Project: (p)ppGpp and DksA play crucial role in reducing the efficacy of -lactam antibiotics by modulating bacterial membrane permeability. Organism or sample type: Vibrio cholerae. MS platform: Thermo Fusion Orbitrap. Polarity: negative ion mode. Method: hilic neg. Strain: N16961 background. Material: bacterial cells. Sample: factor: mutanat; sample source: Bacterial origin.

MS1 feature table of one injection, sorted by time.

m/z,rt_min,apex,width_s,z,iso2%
353.9875,2.57,2.4e4,32,-,-
661.3289,2.57,2.4e4,50,-,-
464.3209,2.57,2.4e4,57,-,-
300.9843,2.57,2.2e4,50,-,-
838.3395,2.57,2.2e4,46,-,-
438.4850,2.57,2.1e4,57,-,-
487.4941,2.57,2.0e4,59,-,-
514.9943,2.57,2.0e4,57,-,-
839.6716,2.57,1.9e4,59,-,-
695.6660,2.57,1.9e4,48,-,-
623.9966,2.57,1.8e4,50,-,-
944.6787,2.57,1.8e4,53,-,-
519.9869,2.57,1.7e4,57,-,-
820.3389,2.57,1.6e4,62,-,-
252.9736,2.57,1.6e4,44,-,-
461.6584,2.57,1.5e4,60,-,-
409.3207,2.57,1.5e4,53,-,-
568.9960,2.57,1.5e4,44,-,-
214.9085,2.57,1.5e4,76,-,-
277.4782,2.57,1.4e4,53,-,-
274.4827,2.57,1.4e4,55,-,-
693.6686,2.57,1.4e4,52,-,-
946.2592,2.57,1.1e4,25,-,-
733.3315,2.57,1.1e4,27,-,-
178.9495,2.57,1.1e4,16,-,-
597.4944,2.57,1.0e4,20,-,-
569.9945,2.57,9.8e3,20,-,-
555.3221,2.57,9.7e3,23,-,-
839.5043,2.60,5.0e4,60,-,-
517.9898,2.60,4.6e4,59,-,-
783.0063,2.60,4.6e4,59,1,104
480.6573,2.60,4.0e4,55,-,-
840.6694,2.60,4.0e4,59,-,-
500.9878,2.60,3.5e4,48,-,-
136.0344,2.60,3.2e4,23,-,-
678.3311,2.60,3.1e4,59,-,-
874.6735,2.60,2.7e4,60,-,-
173.0049,2.60,2.4e4,23,-,-
801.3397,2.60,2.3e4,59,-,-
800.6741,2.60,2.2e4,55,-,-
434.4909,2.60,2.2e4,59,-,-
977.3516,2.60,2.1e4,52,-,-
875.3391,2.60,2.1e4,53,-,-
501.6535,2.60,2.0e4,52,-,-
836.3424,2.60,1.8e4,36,-,-
835.6763,2.60,1.7e4,39,-,-
804.0025,2.60,1.7e4,60,-,-
976.6858,2.60,1.5e4,64,-,-
385.4818,2.60,1.5e4,44,-,-
834.5121,2.60,1.5e4,37,-,-
702.9754,2.60,1.4e4,73,-,-
447.3187,2.60,1.4e4,53,-,-
781.0094,2.60,1.3e4,53,1,-
621.9996,2.60,1.2e4,27,-,-
821.6701,2.60,1.2e4,50,-,-
625.3279,2.60,1.1e4,28,-,-
339.9475,2.60,9.8e3,23,-,-
293.2069,2.60,8.3e3,11,-,-
979.3488,2.62,4.7e4,55,-,-
978.6831,2.62,4.1e4,60,-,-
291.2099,2.62,2.1e4,37,-,-
587.3299,2.62,1.7e4,21,-,-
747.6706,2.62,1.5e4,44,-,-
604.3316,2.62,1.5e4,57,-,-
942.7657,2.62,1.4e4,9,-,-
730.5025,2.62,1.3e4,55,2,-
941.5168,2.62,1.3e4,43,-,-
733.9970,2.62,1.1e4,41,-,-
289.1942,2.62,1.1e4,32,-,-
889.5131,2.62,1.1e4,9,-,-
181.0506,2.62,1.1e4,28,-,-
136.0281,2.62,9.2e3,14,-,-
945.5107,2.65,5.0e4,50,1,45
784.3376,2.65,4.7e4,59,-,-
658.6663,2.65,3.8e4,59,-,-
220.9380,2.65,3.7e4,57,-,-
767.3357,2.65,3.2e4,55,-,-
410.9848,2.65,2.9e4,57,-,-
479.9917,2.65,2.8e4,57,-,-
730.6688,2.65,2.7e4,60,-,-
550.6627,2.65,2.4e4,57,-,-
428.3197,2.65,2.3e4,52,-,-
479.3260,2.65,2.0e4,57,-,-
931.2619,2.65,1.8e4,55,2,-
588.6608,2.65,1.8e4,59,-,-
930.2636,2.65,1.7e4,64,-,-
640.3327,2.65,1.7e4,64,-,-
870.6791,2.65,1.7e4,57,-,-
819.0079,2.65,1.6e4,62,-,-
804.6683,2.65,1.3e4,14,-,-
835.5105,2.68,4.0e4,55,-,-
496.9939,2.68,4.0e4,37,-,-
834.0128,2.68,3.2e4,59,-,-
660.6635,2.68,3.0e4,60,-,-
516.6585,2.68,2.9e4,62,3,-
642.3299,2.68,2.5e4,57,-,-
802.6713,2.68,2.5e4,59,-,-
768.6668,2.68,2.4e4,52,-,-
462.3240,2.68,2.3e4,52,-,-
836.7580,2.68,2.1e4,59,-,-
842.0012,2.68,2.0e4,59,-,-
319.2412,2.68,2.0e4,41,-,-
926.3454,2.68,1.9e4,59,-,-
606.9943,2.68,1.6e4,59,-,-
408.6550,2.68,1.6e4,52,-,-
679.6624,2.68,1.6e4,62,-,-
405.9922,2.68,1.3e4,59,-,-
933.2590,2.68,1.3e4,41,-,-
215.0099,2.68,1.2e4,44,-,-
842.9853,2.68,1.2e4,28,-,-
841.7414,2.68,1.1e4,27,-,-
355.9846,2.71,5.6e4,44,-,-
497.6595,2.71,5.2e4,59,-,-
250.9765,2.71,4.7e4,44,-,-
783.6719,2.71,4.6e4,57,-,-
692.6704,2.71,4.0e4,57,-,-
112.9991,2.71,3.6e4,50,-,-
357.9816,2.71,3.6e4,43,-,-
199.9702,2.71,3.6e4,52,-,-
489.4913,2.71,3.4e4,46,-,-
302.9813,2.71,3.4e4,57,-,-
552.6598,2.71,3.3e4,52,-,-
408.9879,2.71,3.3e4,59,-,-
697.9957,2.71,3.3e4,59,-,-
553.3255,2.71,3.2e4,52,-,-
551.3285,2.71,3.2e4,55,-,-
482.6544,2.71,2.9e4,50,-,-
642.9955,2.71,2.9e4,18,-,-
427.6542,2.71,2.9e4,21,-,-
444.6561,2.71,2.7e4,53,-,-
731.3346,2.71,2.6e4,57,-,-
488.4927,2.71,2.6e4,57,-,-
332.4786,2.71,2.4e4,48,-,-
146.9669,2.71,2.3e4,44,-,-
764.6726,2.71,2.3e4,52,-,-
443.9905,2.71,2.1e4,48,-,-
515.3271,2.71,1.9e4,52,-,-
518.6556,2.71,1.8e4,46,3,-
945.2610,2.71,1.7e4,59,2,-
352.9890,2.71,1.7e4,43,-,-
554.6568,2.71,1.7e4,59,-,-
492.4869,2.71,1.5e4,59,-,-
425.6570,2.71,1.5e4,36,-,-
304.9784,2.71,1.5e4,55,-,-
413.9804,2.71,1.2e4,55,-,-
799.3427,2.71,1.2e4,36,-,-
596.4965,2.71,1.2e4,20,-,-
380.4891,2.71,1.1e4,23,-,-
390.9872,2.71,1.1e4,16,-,-
948.7472,2.71,1.1e4,18,-,-
68.9955,2.71,1.1e4,23,-,-
817.6760,2.71,1.1e4,21,-,-
929.6735,2.71,1.1e4,23,-,-
305.1890,2.71,1.0e4,21,-,-
412.9820,2.71,1.0e4,7,-,-
805.3327,2.71,9.9e3,14,-,-
644.3267,2.71,9.7e3,20,-,-
697.3301,2.74,5.0e4,59,-,-
331.4800,2.74,4.9e4,43,-,-
83.0249,2.74,3.5e4,149,-,-
437.4865,2.74,3.2e4,43,-,-
947.0088,2.74,2.8e4,57,2,-
381.4877,2.74,2.4e4,52,-,-
657.3352,2.74,2.1e4,59,-,-
72.9929,2.74,1.7e4,55,-,-
892.5075,2.74,1.7e4,57,2,-
890.0111,2.74,1.6e4,50,2,-
144.9917,2.74,1.6e4,30,-,-
110.9853,2.74,1.5e4,30,-,-
876.7603,2.74,1.4e4,55,-,-
84.0089,2.74,1.3e4,30,-,-
194.9886,2.74,1.0e4,14,-,-
843.7387,2.74,9.8e3,11,-,-
917.5113,2.74,9.5e3,11,-,-
129.9403,2.74,8.7e3,20,-,-
333.4772,2.74,8.6e3,9,-,-
173.0819,2.77,5.0e4,44,-,-
944.5123,2.77,4.7e4,57,-,-
215.1289,2.77,1.5e4,25,-,-
607.6602,2.77,1.5e4,43,-,-
458.9955,2.77,1.3e4,55,-,-
502.3193,2.77,1.2e4,37,-,-
942.5154,2.80,3.0e4,60,-,-
844.9831,2.80,1.8e4,69,-,-
836.2594,2.80,1.4e4,55,-,-
133.0141,2.80,9.4e3,16,-,-
446.6532,2.83,2.1e4,59,-,-
819.6735,2.83,1.8e4,60,-,-
876.0051,2.83,1.7e4,59,-,-
244.9856,2.83,1.5e4,30,-,-
691.3390,2.83,1.2e4,53,-,-
701.6433,2.86,1.3e4,25,-,-
700.9778,2.86,1.1e4,14,-,-
187.0976,2.89,5.3e4,48,-,-
144.0665,2.89,4.8e4,41,-,-
229.1559,2.89,3.6e4,7,-,-
146.8666,2.89,3.3e4,16,-,-
130.0508,2.89,2.9e4,60,-,-
126.9980,2.89,2.2e4,7,-,-
147.0298,2.89,2.2e4,23,-,-
